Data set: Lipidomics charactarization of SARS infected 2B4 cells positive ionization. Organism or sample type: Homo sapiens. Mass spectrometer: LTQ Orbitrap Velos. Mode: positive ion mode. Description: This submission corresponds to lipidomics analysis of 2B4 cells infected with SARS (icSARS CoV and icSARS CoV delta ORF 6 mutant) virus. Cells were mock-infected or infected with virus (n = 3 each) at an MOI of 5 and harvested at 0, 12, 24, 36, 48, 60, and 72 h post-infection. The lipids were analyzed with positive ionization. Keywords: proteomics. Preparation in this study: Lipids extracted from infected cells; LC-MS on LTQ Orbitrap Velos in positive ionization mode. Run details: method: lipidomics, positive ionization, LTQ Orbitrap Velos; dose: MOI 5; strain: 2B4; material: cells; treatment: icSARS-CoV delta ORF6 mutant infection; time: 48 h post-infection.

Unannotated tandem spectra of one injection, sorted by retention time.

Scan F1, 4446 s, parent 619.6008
Peak m/z | 169.1322 | 183.2005 | 197.2077 | 225.2642 | 235.2173 | 239.2473 | 253.1755 | 261.3166 | 283.3098 | 319.3820 | 323.2309 | 335.3640 | 337.4001 | 345.3763 | 363.4250 | 601.5452 | 602.6176 | 619.6006
Relative | 104 | 301 | 134 | 121 | 105 | 120 | 104 | 124 | 115 | 134 | 123 | 145 | 243 | 531 | 869 | 295 | 216 | 999

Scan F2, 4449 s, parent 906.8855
Peak m/z | 283.1031 | 578.3923 | 579.5403 | 603.7136 | 605.5973 | 606.6290 | 607.5781 | 621.7347 | 625.5937 | 633.7966 | 635.7372 | 646.6566 | 647.6715 | 821.5691 | 846.9445 | 847.7743 | 888.8734 | 889.9796
Relative | 66 | 68 | 234 | 69 | 999 | 149 | 521 | 67 | 86 | 183 | 75 | 85 | 318 | 162 | 100 | 113 | 68 | 164

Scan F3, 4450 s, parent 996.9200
Peak m/z | 309.3695 | 595.5806 | 611.7122 | 649.7343 | 650.6135 | 652.0366 | 668.0587 | 669.4244 | 671.3817 | 711.8083 | 713.6910 | 723.7597 | 739.7681 | 794.7694 | 911.8268 | 961.8761 | 978.8463 | 979.9083
Relative | 99 | 94 | 191 | 275 | 128 | 177 | 88 | 99 | 89 | 78 | 87 | 228 | 112 | 83 | 191 | 143 | 276 | 999

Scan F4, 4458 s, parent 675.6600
Peak m/z | 149.1100 | 165.2106 | 179.2224 | 191.1855 | 247.2289 | 289.3142 | 307.3399 | 324.3542 | 373.4171 | 374.3513 | 375.3615 | 391.3751 | 392.3900 | 393.3928 | 401.4917 | 419.4747 | 657.6074 | 658.6744
Relative | 83 | 69 | 80 | 76 | 103 | 79 | 114 | 111 | 437 | 472 | 416 | 671 | 999 | 715 | 215 | 234 | 234 | 76

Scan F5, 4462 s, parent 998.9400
Peak m/z | 351.2556 | 631.6028 | 650.8461 | 652.0328 | 655.7358 | 658.6348 | 659.7120 | 671.7275 | 693.7558 | 697.7936 | 713.7554 | 725.6934 | 914.1169 | 935.0854 | 955.0812 | 961.8541 | 980.4509 | 981.8199
Relative | 84 | 76 | 127 | 82 | 61 | 72 | 101 | 368 | 66 | 70 | 129 | 87 | 121 | 68 | 74 | 64 | 154 | 999

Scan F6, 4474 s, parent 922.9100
Peak m/z | 523.5201 | 535.1341 | 537.5591 | 551.5292 | 565.5958 | 577.6400 | 594.2360 | 595.2136 | 621.8160 | 635.7307 | 638.4963 | 639.7648 | 641.7390 | 649.6958 | 650.7921 | 663.6926 | 904.5976 | 905.7061
Relative | 83 | 73 | 393 | 599 | 70 | 97 | 79 | 82 | 114 | 92 | 67 | 104 | 69 | 999 | 85 | 137 | 154 | 136

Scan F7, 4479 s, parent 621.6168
Peak m/z | 141.1284 | 155.1913 | 169.1871 | 183.1477 | 197.2079 | 211.2368 | 225.2213 | 239.2915 | 253.3201 | 267.3217 | 297.2768 | 337.3567 | 347.4149 | 365.3577 | 375.4065 | 565.4056 | 603.6769 | 604.7172
Relative | 438 | 418 | 326 | 483 | 604 | 394 | 451 | 713 | 319 | 207 | 595 | 318 | 704 | 999 | 119 | 115 | 241 | 171

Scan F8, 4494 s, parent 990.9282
Peak m/z | 577.5641 | 579.6309 | 605.6172 | 663.7010 | 689.7141 | 691.7093 | 717.7393 | 974.0155
Relative | 792 | 40 | 588 | 219 | 519 | 999 | 823 | 106

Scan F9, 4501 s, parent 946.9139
Peak m/z | 287.1081 | 339.3295 | 471.4518 | 576.6417 | 633.4597 | 638.6215 | 646.6987 | 647.7081 | 650.8160 | 661.8212 | 810.4807 | 887.0313 | 889.8283 | 910.8796 | 912.0292 | 918.6353 | 929.1025 | 929.7984
Relative | 241 | 259 | 180 | 160 | 175 | 159 | 151 | 492 | 254 | 366 | 285 | 196 | 146 | 160 | 209 | 338 | 554 | 999

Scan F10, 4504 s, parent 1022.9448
Peak m/z | 311.2562 | 625.9944 | 626.7034 | 627.7176 | 653.5691 | 654.7202 | 664.7992 | 665.7462 | 677.7996 | 712.6234 | 718.8613 | 737.7784 | 738.7340 | 739.7058 | 740.7734 | 963.4787 | 987.9009 | 1005.8603
Relative | 107 | 165 | 63 | 119 | 98 | 244 | 159 | 175 | 999 | 136 | 108 | 202 | 308 | 256 | 238 | 129 | 161 | 688

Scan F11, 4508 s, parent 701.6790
Peak m/z | 165.1941 | 191.1837 | 205.2068 | 219.2325 | 233.2447 | 247.2908 | 261.3073 | 275.3459 | 289.3308 | 307.3685 | 345.4095 | 351.2491 | 373.3434 | 373.9711 | 391.3919 | 419.4431 | 683.6876 | 684.5610
Relative | 58 | 64 | 65 | 58 | 74 | 93 | 114 | 127 | 122 | 106 | 69 | 90 | 674 | 63 | 980 | 999 | 99 | 150

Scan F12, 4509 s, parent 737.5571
Peak m/z | 185.0988 | 263.2064 | 319.3148 | 339.2605 | 457.8967 | 465.5111 | 466.5413 | 475.3928 | 519.2464 | 548.9469 | 601.5872 | 639.8040 | 645.7991 | 677.5319 | 681.2863 | 701.7579 | 719.5696 | 720.6786
Relative | 154 | 896 | 224 | 151 | 149 | 167 | 177 | 401 | 148 | 185 | 368 | 151 | 164 | 169 | 331 | 146 | 999 | 460

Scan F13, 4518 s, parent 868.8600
Peak m/z | 236.0318 | 475.2465 | 586.4619 | 587.5697 | 594.6418 | 595.6491 | 600.5953 | 608.6516 | 612.5777 | 613.6762 | 643.6369 | 753.6055 | 783.6500 | 784.7520 | 809.8942 | 810.7438 | 850.7620 | 851.6915
Relative | 203 | 186 | 136 | 410 | 284 | 255 | 157 | 170 | 153 | 224 | 216 | 140 | 999 | 258 | 136 | 287 | 194 | 261

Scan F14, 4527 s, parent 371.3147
Peak m/z | 111.0312 | 128.9742 | 147.0233 | 241.1113 | 259.1527 | 353.3307 | 355.2007
Relative | 57 | 278 | 374 | 285 | 999 | 60 | 68

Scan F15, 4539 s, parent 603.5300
Peak m/z | 135.1250 | 149.1822 | 177.1651 | 245.2623 | 247.3024 | 263.2856 | 265.2243 | 266.2159 | 313.2744 | 319.2521 | 321.2917 | 333.2188 | 339.3485 | 341.3493 | 529.6775 | 547.6962 | 585.4993 | 586.4806
Relative | 65 | 63 | 44 | 84 | 150 | 123 | 999 | 65 | 56 | 84 | 196 | 57 | 183 | 578 | 194 | 45 | 177 | 113

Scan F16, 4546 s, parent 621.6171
Peak m/z | 113.1111 | 127.1180 | 141.1699 | 155.1515 | 169.1136 | 183.1846 | 197.2275 | 211.2154 | 225.2345 | 239.2236 | 253.3139 | 281.3033 | 297.2876 | 309.3359 | 365.3186 | 375.3699 | 603.5563 | 604.5768
Relative | 106 | 109 | 365 | 328 | 443 | 481 | 518 | 386 | 412 | 459 | 216 | 135 | 799 | 627 | 999 | 111 | 586 | 209

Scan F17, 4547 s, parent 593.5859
Peak m/z | 141.1353 | 155.1431 | 169.2005 | 182.1823 | 183.1812 | 197.2214 | 225.2760 | 253.2772 | 267.2957 | 281.2762 | 297.3433 | 309.2647 | 310.3038 | 337.4136 | 467.3161 | 575.4629 | 576.4937 | 584.8100
Relative | 270 | 183 | 302 | 77 | 159 | 253 | 98 | 236 | 100 | 185 | 78 | 999 | 90 | 142 | 94 | 607 | 338 | 226

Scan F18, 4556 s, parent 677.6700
Peak m/z | 180.1818 | 183.1353 | 184.0872 | 197.2057 | 211.0383 | 235.2483 | 265.2433 | 325.3339 | 364.4053 | 374.4098 | 375.3254 | 392.4038 | 420.4784 | 616.7357 | 617.5992 | 659.5502 | 660.5629 | 661.6831
Relative | 144 | 132 | 189 | 146 | 181 | 142 | 192 | 151 | 144 | 984 | 286 | 999 | 292 | 143 | 349 | 468 | 276 | 136

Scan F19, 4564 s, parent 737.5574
Peak m/z | 211.0555 | 263.2154 | 303.2644 | 319.3504 | 375.4258 | 464.3905 | 475.3847 | 591.7031 | 601.4763 | 611.6270 | 613.5891 | 629.1013 | 677.7100 | 681.5335 | 695.0197 | 702.6664 | 719.8048 | 720.6950
Relative | 202 | 797 | 152 | 116 | 102 | 106 | 129 | 157 | 117 | 185 | 101 | 111 | 128 | 155 | 102 | 123 | 999 | 250

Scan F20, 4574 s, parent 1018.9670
Peak m/z | 577.6906 | 605.5920 | 606.3811 | 633.6441 | 635.7784 | 661.6813 | 663.7590 | 689.7396 | 691.7296 | 717.7376 | 719.7482 | 745.8848 | 933.5789 | 1002.1263 | 1018.9784
Relative | 33 | 875 | 35 | 560 | 73 | 133 | 109 | 394 | 139 | 999 | 714 | 167 | 60 | 130 | 84

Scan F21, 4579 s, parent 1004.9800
Peak m/z | 591.6401 | 593.7819 | 605.6469 | 619.6641 | 674.2574 | 703.7145 | 705.7962 | 717.9856 | 721.8561 | 724.1269 | 725.7240 | 731.7328 | 745.8506 | 919.6372 | 945.8321 | 946.5005 | 959.3051 | 987.9599
Relative | 618 | 432 | 623 | 252 | 259 | 999 | 350 | 249 | 281 | 240 | 242 | 224 | 200 | 245 | 343 | 199 | 548 | 246

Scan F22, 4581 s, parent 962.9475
Peak m/z | 287.0567 | 311.3125 | 549.5372 | 551.5941 | 577.6555 | 579.7606 | 605.6948 | 661.7705 | 662.8022 | 663.8924 | 675.8281 | 688.9380 | 689.7537 | 691.8802 | 703.5527 | 881.7565 | 945.1339 | 945.8528
Relative | 120 | 156 | 148 | 177 | 710 | 149 | 120 | 606 | 234 | 549 | 170 | 311 | 999 | 333 | 162 | 112 | 190 | 306

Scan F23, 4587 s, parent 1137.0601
Peak m/z | 834.0185 | 834.8846 | 835.8750 | 861.9077 | 862.8901 | 863.8784
Relative | 47 | 220 | 310 | 104 | 571 | 999

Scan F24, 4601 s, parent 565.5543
Peak m/z | 155.1380 | 225.2056 | 235.2364 | 239.2596 | 253.2092 | 258.2327 | 267.3363 | 281.3190 | 291.3224 | 297.1884 | 299.2846 | 309.3417 | 313.0781 | 325.2784 | 341.3036 | 547.5374 | 548.4688 | 556.8499
Relative | 123 | 381 | 133 | 186 | 202 | 111 | 116 | 536 | 159 | 205 | 266 | 999 | 156 | 145 | 250 | 651 | 570 | 231

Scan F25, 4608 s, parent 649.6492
Peak m/z | 154.9815 | 169.2173 | 197.1988 | 211.2064 | 225.2720 | 239.2549 | 253.2466 | 267.2629 | 295.3600 | 297.2986 | 313.3638 | 337.3962 | 391.4560 | 392.6878 | 519.5277 | 630.9344 | 631.7327 | 632.6298
Relative | 401 | 732 | 530 | 480 | 516 | 859 | 553 | 322 | 197 | 794 | 126 | 655 | 133 | 322 | 165 | 195 | 999 | 298

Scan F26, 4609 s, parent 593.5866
Peak m/z | 141.1561 | 197.1741 | 211.1970 | 239.2344 | 253.2864 | 281.3392 | 309.3351 | 310.3267 | 325.3545 | 327.3971 | 337.4145 | 467.2274 | 533.5718 | 565.8010 | 575.5686 | 576.4500 | 577.3754 | 585.1594
Relative | 274 | 133 | 216 | 312 | 183 | 438 | 999 | 144 | 257 | 172 | 440 | 189 | 162 | 109 | 583 | 550 | 175 | 653

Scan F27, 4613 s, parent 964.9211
Peak m/z | 579.5931 | 663.6852 | 691.7103
Relative | 886 | 999 | 442

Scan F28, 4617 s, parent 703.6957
Peak m/z | 184.0337 | 184.8309 | 239.2711 | 247.2729 | 307.3290 | 337.3011 | 340.3038 | 363.3649 | 364.3308 | 365.3296 | 373.4619 | 375.4189 | 391.4284 | 393.4774 | 401.4488 | 685.6584 | 686.6153
Relative | 999 | 31 | 30 | 34 | 32 | 68 | 45 | 39 | 83 | 96 | 97 | 31 | 170 | 62 | 60 | 160 | 79

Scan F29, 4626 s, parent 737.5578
Peak m/z | 245.3080 | 256.2559 | 263.2714 | 277.2925 | 303.1175 | 327.2760 | 453.4830 | 491.6526 | 509.5117 | 590.5836 | 591.9923 | 601.6937 | 610.4603 | 625.5987 | 681.6198 | 701.6802 | 719.5566 | 720.5197
Relative | 137 | 137 | 683 | 110 | 108 | 145 | 143 | 104 | 129 | 153 | 194 | 509 | 97 | 139 | 134 | 173 | 999 | 187

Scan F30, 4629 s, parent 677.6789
Peak m/z | 183.1818 | 197.1781 | 225.1047 | 283.3060 | 309.3180 | 325.2863 | 337.3373 | 370.4556 | 393.2759 | 406.1763 | 409.4048 | 541.4421 | 545.6819 | 593.4861 | 617.4334 | 633.5548 | 659.6791 | 660.5391
Relative | 134 | 131 | 146 | 126 | 102 | 162 | 298 | 150 | 214 | 115 | 150 | 195 | 101 | 163 | 237 | 149 | 999 | 321

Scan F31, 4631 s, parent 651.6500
Peak m/z | 127.1351 | 183.1056 | 197.2516 | 211.0612 | 255.2439 | 282.3457 | 297.3284 | 311.3887 | 341.3597 | 367.2666 | 376.3663 | 395.3554 | 413.3502 | 616.6433 | 633.6557 | 634.6242 | 635.5466 | 651.6447
Relative | 82 | 149 | 83 | 124 | 90 | 77 | 147 | 135 | 264 | 104 | 204 | 191 | 83 | 86 | 832 | 346 | 266 | 999

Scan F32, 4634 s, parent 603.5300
Peak m/z | 178.9897 | 237.0146 | 247.2522 | 263.2849 | 265.2150 | 266.1888 | 267.2443 | 305.2509 | 319.2837 | 321.3122 | 333.1824 | 339.3291 | 341.2932 | 347.3553 | 529.5845 | 585.4954 | 586.4957 | 587.8149
Relative | 53 | 53 | 235 | 75 | 999 | 61 | 103 | 103 | 124 | 169 | 198 | 112 | 957 | 87 | 338 | 265 | 214 | 55

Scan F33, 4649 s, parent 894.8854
Peak m/z | 283.0765 | 509.6118 | 563.4993 | 565.7893 | 593.5203 | 599.6349 | 607.6063 | 613.6266 | 621.7360 | 626.7075 | 635.6874 | 639.7985 | 649.7744 | 809.6238 | 810.7352 | 835.7868 | 838.8787 | 877.8679
Relative | 174 | 179 | 258 | 212 | 564 | 294 | 263 | 705 | 407 | 217 | 752 | 228 | 516 | 999 | 296 | 286 | 174 | 499

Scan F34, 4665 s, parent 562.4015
Peak m/z | 237.2113 | 261.1724 | 280.3132 | 281.3195 | 293.1861 | 308.3115 | 312.3768 | 326.3257 | 354.2160 | 393.4060 | 423.4774 | 436.7226 | 475.3652 | 502.5985 | 508.4584 | 526.4126 | 544.4130 | 545.3916
Relative | 105 | 83 | 81 | 89 | 60 | 129 | 74 | 68 | 72 | 62 | 65 | 64 | 119 | 100 | 62 | 70 | 999 | 578

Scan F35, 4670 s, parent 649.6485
Peak m/z | 141.1480 | 155.2049 | 169.2026 | 183.2345 | 211.2679 | 225.2499 | 239.2653 | 265.2777 | 267.2619 | 295.2988 | 325.3263 | 347.4001 | 392.8308 | 393.4753 | 593.5329 | 613.6369 | 631.6544 | 632.7097
Relative | 315 | 283 | 309 | 247 | 529 | 477 | 484 | 123 | 336 | 150 | 484 | 401 | 177 | 320 | 183 | 243 | 999 | 385

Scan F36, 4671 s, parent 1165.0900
Peak m/z | 861.9537 | 862.9124 | 863.9847 | 889.9520 | 891.0046 | 891.9359
Relative | 81 | 531 | 819 | 90 | 490 | 999

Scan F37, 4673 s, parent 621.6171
Peak m/z | 141.1811 | 211.1652 | 225.1805 | 239.2828 | 281.3445 | 297.3154 | 309.3095 | 339.3245 | 347.4089 | 365.3734 | 559.6639 | 565.3734 | 572.7614 | 579.4980 | 583.5522 | 586.3765 | 603.5966 | 604.7225
Relative | 157 | 502 | 421 | 373 | 206 | 373 | 388 | 123 | 334 | 661 | 271 | 127 | 116 | 134 | 152 | 128 | 999 | 601

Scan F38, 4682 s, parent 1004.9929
Peak m/z | 475.4222 | 591.5579 | 629.3610 | 679.7900 | 705.7257 | 731.9783 | 768.7455 | 801.2739 | 867.7504 | 873.5192 | 881.6980 | 921.1564 | 928.6854 | 941.9598 | 945.5468 | 968.8723 | 972.5749 | 987.0559
Relative | 377 | 462 | 248 | 530 | 548 | 725 | 471 | 598 | 345 | 257 | 500 | 435 | 368 | 472 | 310 | 902 | 999 | 584

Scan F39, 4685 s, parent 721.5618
Peak m/z | 184.1014 | 185.0321 | 283.2423 | 469.3461 | 565.0765 | 571.6575 | 577.4594 | 592.4460 | 594.4963 | 595.4269 | 596.3539 | 597.5833 | 606.4818 | 615.9487 | 661.3894 | 691.5757 | 703.6415 | 704.6519
Relative | 281 | 76 | 42 | 106 | 76 | 41 | 57 | 38 | 61 | 999 | 122 | 223 | 214 | 38 | 270 | 45 | 242 | 77

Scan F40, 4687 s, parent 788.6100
Peak m/z | 184.0811 | 504.5139 | 517.4725 | 531.4872 | 545.5736 | 559.5699 | 573.6052 | 603.6267 | 606.6458 | 607.5264 | 647.6149 | 729.6644 | 730.7047 | 745.6603 | 746.7715 | 770.4164 | 771.6639 | 778.9655
Relative | 999 | 65 | 65 | 288 | 90 | 213 | 64 | 471 | 95 | 131 | 285 | 227 | 84 | 168 | 72 | 166 | 183 | 74

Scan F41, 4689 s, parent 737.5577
Peak m/z | 184.0410 | 263.3160 | 339.3754 | 437.3120 | 447.4287 | 457.4544 | 473.3984 | 475.4068 | 591.8381 | 596.9902 | 601.6262 | 639.7050 | 653.8046 | 677.7254 | 679.4920 | 719.6843 | 720.7064 | 726.6927
Relative | 210 | 966 | 221 | 364 | 208 | 198 | 233 | 736 | 193 | 182 | 277 | 378 | 215 | 206 | 206 | 999 | 521 | 380

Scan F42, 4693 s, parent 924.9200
Peak m/z | 298.8847 | 302.9623 | 437.2485 | 527.3791 | 532.4332 | 537.8608 | 569.3795 | 577.6676 | 579.7076 | 597.2860 | 665.6070 | 669.6017 | 683.5988 | 839.8582 | 842.5582 | 906.6623 | 907.7563 | 915.9976
Relative | 314 | 127 | 125 | 198 | 176 | 191 | 140 | 196 | 293 | 126 | 759 | 146 | 197 | 242 | 204 | 925 | 999 | 198

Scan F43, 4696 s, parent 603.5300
Peak m/z | 131.0824 | 163.1407 | 177.2178 | 247.2592 | 263.2805 | 265.2336 | 266.2543 | 305.3815 | 319.3052 | 321.3459 | 333.1964 | 339.3071 | 341.3625 | 445.4021 | 529.5583 | 567.8307 | 585.5479 | 586.4008
Relative | 58 | 64 | 58 | 213 | 105 | 999 | 118 | 110 | 108 | 365 | 136 | 103 | 910 | 71 | 168 | 57 | 291 | 261

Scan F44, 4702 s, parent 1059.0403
Peak m/z | 439.4381 | 489.7297 | 764.7894 | 798.8067 | 799.9396 | 823.9579 | 850.9837 | 928.2337 | 958.8457 | 983.4939 | 998.0595 | 998.8998 | 1005.0589 | 1017.3504 | 1023.5711 | 1029.3345 | 1041.3401 | 1042.2244
Relative | 162 | 166 | 176 | 149 | 196 | 246 | 164 | 355 | 343 | 180 | 191 | 175 | 155 | 239 | 267 | 196 | 999 | 601

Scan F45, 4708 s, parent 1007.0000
Peak m/z | 370.2337 | 410.8130 | 593.5632 | 643.6534 | 663.9957 | 705.8047 | 720.0009 | 721.9021 | 725.4838 | 741.6842 | 747.8576 | 760.4039 | 796.7667 | 832.7491 | 921.6959 | 970.9997 | 988.9640 | 989.8358
Relative | 229 | 299 | 190 | 184 | 322 | 567 | 197 | 348 | 683 | 231 | 609 | 180 | 219 | 316 | 999 | 510 | 312 | 314

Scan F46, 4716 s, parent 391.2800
Peak m/z | 93.9845 | 133.0855 | 144.9987 | 149.0231 | 161.0267 | 195.1254 | 216.8357 | 272.2330 | 273.7550 | 294.3158 | 315.9955 | 332.8676 | 349.0789
Relative | 68 | 227 | 56 | 999 | 64 | 77 | 64 | 62 | 52 | 188 | 64 | 66 | 65

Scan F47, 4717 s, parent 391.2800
Peak m/z | 89.1149 | 113.1477 | 123.1202 | 133.1109 | 148.9543 | 167.0249 | 168.0245 | 177.0778 | 195.1575 | 195.7737 | 247.1614 | 261.0781 | 279.1737 | 285.3521 | 309.2349 | 323.1544 | 373.3463 | 374.3486
Relative | 130 | 557 | 55 | 151 | 999 | 368 | 46 | 98 | 918 | 70 | 111 | 924 | 955 | 267 | 112 | 60 | 369 | 85

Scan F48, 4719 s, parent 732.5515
Peak m/z | 184.0116 | 391.4537 | 591.6105 | 714.1435 | 715.1990
Relative | 999 | 34 | 71 | 63 | 217

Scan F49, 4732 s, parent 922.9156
Peak m/z | 463.4808 | 523.5320 | 537.6528 | 551.5903 | 565.6744 | 577.7013 | 593.6063 | 603.5835 | 635.6754 | 639.5360 | 649.8212 | 663.6973 | 705.8777 | 837.8544 | 863.7263 | 880.9829 | 904.6645 | 905.7980
Relative | 341 | 638 | 521 | 390 | 328 | 999 | 587 | 402 | 319 | 380 | 992 | 559 | 330 | 357 | 441 | 323 | 645 | 866

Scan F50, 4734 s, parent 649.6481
Peak m/z | 155.0759 | 169.1520 | 183.1315 | 211.1835 | 239.1827 | 281.3188 | 297.2503 | 309.3584 | 337.2536 | 339.3647 | 365.4072 | 485.7758 | 562.5109 | 564.4254 | 593.6066 | 631.5234 | 632.6761 | 640.4531
Relative | 150 | 151 | 144 | 377 | 174 | 144 | 245 | 225 | 223 | 163 | 110 | 124 | 102 | 111 | 178 | 999 | 625 | 152

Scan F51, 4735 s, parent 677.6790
Peak m/z | 169.0785 | 183.0768 | 184.0515 | 225.2654 | 253.3055 | 267.2605 | 284.2372 | 325.3280 | 336.7856 | 369.3916 | 375.4266 | 393.4344 | 617.5573 | 642.4230 | 647.5281 | 649.1819 | 659.6572 | 660.5706
Relative | 262 | 240 | 208 | 480 | 239 | 618 | 534 | 938 | 174 | 288 | 833 | 999 | 496 | 176 | 295 | 175 | 536 | 913

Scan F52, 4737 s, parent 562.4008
Peak m/z | 250.1948 | 255.2171 | 256.2507 | 280.3235 | 287.1792 | 325.3665 | 413.4015 | 418.0081 | 432.1328 | 436.8254 | 447.4358 | 478.4150 | 479.3246 | 490.3367 | 526.9611 | 544.5181 | 545.4053 | 554.0331
Relative | 85 | 85 | 101 | 111 | 78 | 106 | 143 | 101 | 121 | 125 | 78 | 104 | 95 | 78 | 178 | 999 | 354 | 155

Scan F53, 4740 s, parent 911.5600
Peak m/z | 282.9892 | 284.1710 | 628.6761 | 629.6819 | 649.6490 | 650.6191 | 651.6077 | 652.6417 | 669.7444 | 893.7338
Relative | 369 | 33 | 43 | 157 | 31 | 169 | 999 | 65 | 35 | 31

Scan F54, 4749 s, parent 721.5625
Peak m/z | 184.0775 | 185.0148 | 254.0991 | 256.2887 | 455.3538 | 469.3204 | 521.5472 | 579.6848 | 580.6458 | 595.4359 | 596.6973 | 597.5098 | 606.4301 | 616.1053 | 629.3309 | 661.5550 | 703.7246 | 704.7993
Relative | 409 | 67 | 34 | 35 | 39 | 135 | 51 | 42 | 62 | 999 | 48 | 81 | 49 | 54 | 34 | 250 | 390 | 93

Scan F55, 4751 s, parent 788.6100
Peak m/z | 184.0114 | 184.9014 | 431.3705 | 506.4716 | 519.5990 | 531.5648 | 532.5195 | 546.5720 | 603.6403 | 607.4340 | 647.6110 | 652.4436 | 665.5740 | 729.6321 | 745.8585 | 746.6731 | 770.5787 | 771.5476
Relative | 999 | 60 | 40 | 52 | 42 | 85 | 62 | 86 | 468 | 179 | 160 | 73 | 52 | 368 | 204 | 67 | 59 | 200

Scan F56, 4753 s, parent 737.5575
Peak m/z | 211.0233 | 263.3271 | 283.1828 | 368.8251 | 369.6760 | 475.3755 | 494.5650 | 591.6477 | 601.6368 | 611.4849 | 613.5580 | 632.6670 | 639.6941 | 663.5829 | 677.8043 | 701.6904 | 719.6963 | 720.4122
Relative | 229 | 999 | 203 | 246 | 230 | 236 | 246 | 179 | 215 | 185 | 177 | 218 | 332 | 313 | 174 | 268 | 491 | 315

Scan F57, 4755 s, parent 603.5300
Peak m/z | 135.0953 | 165.1663 | 247.1836 | 263.3035 | 265.1959 | 267.3117 | 313.3603 | 319.2561 | 321.3856 | 323.3269 | 333.1882 | 339.3387 | 341.3502 | 347.4294 | 529.5165 | 567.6536 | 585.6396 | 586.4899
Relative | 104 | 50 | 218 | 79 | 999 | 107 | 83 | 99 | 116 | 79 | 172 | 267 | 896 | 81 | 172 | 61 | 239 | 82

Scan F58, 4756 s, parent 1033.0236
Peak m/z | 449.2561 | 509.5958 | 571.6650 | 588.5001 | 634.0447 | 661.8895 | 711.5172 | 733.7086 | 751.8630 | 765.8395 | 777.1334 | 801.7042 | 946.6741 | 947.6616 | 948.8504 | 957.4583 | 974.0375 | 1015.3887
Relative | 496 | 812 | 603 | 502 | 485 | 529 | 620 | 478 | 412 | 575 | 766 | 446 | 413 | 748 | 999 | 498 | 483 | 797

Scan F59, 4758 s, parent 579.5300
Peak m/z | 151.1882 | 239.2987 | 240.2648 | 249.2556 | 266.2509 | 295.3402 | 327.3253 | 342.4137 | 401.8315 | 453.3000 | 505.6044 | 519.4085 | 561.5432 | 562.5874 | 563.4362 | 564.1317 | 570.9463 | 571.5535
Relative | 279 | 999 | 137 | 208 | 270 | 142 | 334 | 111 | 102 | 398 | 105 | 247 | 610 | 515 | 151 | 122 | 482 | 261

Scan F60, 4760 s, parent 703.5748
Peak m/z | 184.0198 | 339.3025 | 364.2221 | 365.3139 | 447.4782 | 567.3939 | 605.6230 | 651.1287 | 685.7233 | 686.6658 | 695.5672
Relative | 999 | 40 | 86 | 66 | 46 | 31 | 54 | 30 | 270 | 85 | 34

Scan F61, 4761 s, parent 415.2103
Peak m/z | 119.0432 | 127.1096 | 133.0892 | 247.1662 | 277.1409 | 279.2209 | 295.1328 | 397.2549 | 398.3020
Relative | 999 | 63 | 54 | 31 | 64 | 31 | 166 | 175 | 41

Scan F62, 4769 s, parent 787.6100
Peak m/z | 184.0349 | 185.0567 | 260.0951 | 482.3331 | 509.5315 | 531.5677 | 537.5266 | 545.5156 | 548.3853 | 559.4436 | 587.6248 | 606.4496 | 674.5671 | 729.6029 | 744.5574 | 745.6232 | 769.6936 | 770.5341
Relative | 999 | 142 | 81 | 65 | 70 | 173 | 72 | 315 | 62 | 126 | 103 | 340 | 113 | 106 | 103 | 97 | 258 | 183

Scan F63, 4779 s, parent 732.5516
Peak m/z | 184.0469 | 476.3381 | 591.6255 | 634.7694 | 714.1760 | 714.9617 | 715.6932
Relative | 999 | 31 | 59 | 39 | 49 | 142 | 85

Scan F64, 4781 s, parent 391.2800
Peak m/z | 90.8832 | 95.0848 | 133.0857 | 142.9017 | 149.0233 | 195.1210 | 197.7838 | 235.1302 | 280.2065 | 294.3143 | 387.9983
Relative | 40 | 57 | 190 | 47 | 999 | 61 | 48 | 52 | 52 | 237 | 47

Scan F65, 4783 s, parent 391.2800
Peak m/z | 89.1176 | 113.1523 | 116.9786 | 133.0833 | 148.9925 | 167.0151 | 175.0233 | 195.1604 | 257.2602 | 261.1226 | 279.2029 | 285.3192 | 303.2413 | 309.3334 | 319.2939 | 329.3022 | 347.3651 | 373.3942
Relative | 66 | 591 | 39 | 79 | 999 | 176 | 47 | 586 | 51 | 633 | 764 | 202 | 75 | 88 | 42 | 92 | 39 | 464

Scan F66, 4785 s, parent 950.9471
Peak m/z | 303.0011 | 551.7570 | 601.5814 | 611.2863 | 631.0243 | 663.7860 | 666.1534 | 677.7313 | 679.6661 | 689.7808 | 691.7859 | 865.5685 | 866.6002 | 867.6902 | 891.5016 | 892.6076 | 932.8254 | 933.9265
Relative | 526 | 366 | 479 | 374 | 441 | 942 | 414 | 999 | 485 | 387 | 729 | 837 | 372 | 421 | 368 | 396 | 638 | 429

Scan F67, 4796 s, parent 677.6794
Peak m/z | 183.2279 | 197.1225 | 239.1174 | 253.1837 | 265.0256 | 283.2713 | 291.3604 | 514.5382 | 535.5439 | 571.7882 | 617.6037 | 621.4814 | 637.0104 | 642.6807 | 659.7517 | 660.4818 | 665.6638 | 677.6823
Relative | 96 | 70 | 52 | 74 | 51 | 122 | 95 | 48 | 47 | 71 | 110 | 130 | 47 | 71 | 363 | 158 | 60 | 999

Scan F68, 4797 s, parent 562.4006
Peak m/z | 256.2732 | 281.3498 | 310.9105 | 325.2692 | 386.6683 | 392.4225 | 415.3133 | 461.4598 | 494.3753 | 501.9858 | 506.4576 | 526.7209 | 527.5216 | 534.5215 | 544.0613 | 544.8022 | 545.5786 | 553.9514
Relative | 121 | 109 | 65 | 77 | 67 | 70 | 69 | 75 | 108 | 81 | 83 | 171 | 81 | 156 | 146 | 999 | 180 | 166

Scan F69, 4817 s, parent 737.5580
Peak m/z | 263.2760 | 339.3727 | 475.4374 | 508.6588 | 527.6797 | 591.6664 | 597.5699 | 601.4442 | 611.4509 | 621.0224 | 639.5215 | 675.1333 | 677.6868 | 701.7682 | 702.7031 | 718.9916 | 719.9359 | 720.8427
Relative | 999 | 240 | 618 | 177 | 243 | 391 | 358 | 605 | 198 | 195 | 216 | 186 | 395 | 293 | 321 | 567 | 471 | 284

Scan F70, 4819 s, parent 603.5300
Peak m/z | 135.1298 | 163.1446 | 165.1751 | 235.2692 | 247.3030 | 263.2828 | 265.2563 | 319.2928 | 321.3228 | 333.1909 | 339.3299 | 341.3329 | 445.4101 | 473.3906 | 529.5787 | 585.4804 | 586.4683 | 594.9938
Relative | 99 | 69 | 74 | 68 | 175 | 77 | 999 | 147 | 182 | 102 | 125 | 943 | 106 | 82 | 177 | 365 | 204 | 73

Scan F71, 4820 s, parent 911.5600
Peak m/z | 265.0237 | 283.0856 | 627.6746 | 628.7632 | 629.6412 | 649.6625 | 650.6161 | 651.5884 | 669.7062 | 893.6816
Relative | 31 | 316 | 35 | 41 | 150 | 53 | 70 | 999 | 55 | 30

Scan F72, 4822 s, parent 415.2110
Peak m/z | 91.0472 | 119.0779 | 127.0554 | 133.1034 | 277.0620 | 279.0646 | 295.1465 | 302.2664 | 355.2747 | 371.3082 | 379.2069 | 387.3876 | 396.4317 | 397.3093
Relative | 39 | 999 | 73 | 76 | 71 | 43 | 301 | 45 | 42 | 37 | 32 | 33 | 73 | 168

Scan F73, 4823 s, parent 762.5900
Peak m/z | 183.9955 | 185.1030 | 186.0374 | 269.2299 | 378.3124 | 476.4643 | 491.5239 | 493.9460 | 547.6804 | 563.6093 | 577.6575 | 617.5740 | 621.5433 | 622.6846 | 650.7269 | 718.7021 | 743.9031 | 745.2247
Relative | 999 | 238 | 60 | 44 | 84 | 47 | 68 | 39 | 51 | 50 | 251 | 50 | 65 | 46 | 56 | 37 | 54 | 208

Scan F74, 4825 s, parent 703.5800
Peak m/z | 184.0299 | 364.3274 | 365.3442 | 605.6401 | 685.6144 | 686.4733
Relative | 999 | 61 | 57 | 53 | 153 | 49
